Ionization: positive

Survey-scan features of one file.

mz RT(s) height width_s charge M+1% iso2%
326.986 102 1.0e2 8 1 11 -
231.987 102 5.4e1 11 - - -
213.976 103 2.7e2 9 1 6 49
255.006 104 2.4e2 8 - - -
186.991 104 3.8e1 8 - - -
228.981 105 7.9e1 9 - - -
184.996 107 7.4e1 19 - - -
186.983 107 5.3e1 8 - - -
143.968 108 1.7e2 19 - - -
145.963 108 8.6e1 17 - - -
141.005 108 5.7e1 17 - - -
101.973 108 4.5e1 19 - - -
545.157 109 2.8e2 4 2 45 -
546.155 109 1.5e2 6 - - -
158.970 109 4.4e1 9 - - -
822.192 109 3.6e1 6 - - -
196.055 110 4.2e1 9 - - -
707.216 111 1.4e2 4 - - -
424.125 112 1.8e2 6 1 27 16
512.143 113 9.0e1 5 1 37 -
613.193 114 5.0e2 5 1 26 12
484.140 114 1.3e2 10 - - -
355.093 114 4.6e1 4 - - -
307.094 115 7.0e2 5 2 32 -
182.090 115 4.5e2 4 - - -
165.063 115 2.0e2 4 - - -
136.084 115 9.1e1 4 - - -
130.057 115 5.2e1 6 - - -
215.992 116 3.4e2 4 - - -
292.996 116 3.3e2 4 - - -
172.001 116 2.4e2 6 - - -
217.987 116 1.7e2 4 - - -
289.988 116 1.2e2 5 - - -
413.037 116 8.7e1 4 - - -
406.029 116 4.4e1 4 - - -
691.138 116 3.8e1 8 - - -
132.107 119 5.0e2 4 - - -
778.336 119 3.1e2 3 - - -
268.119 120 8.0e1 3 - - -
343.108 120 7.1e1 8 - - -
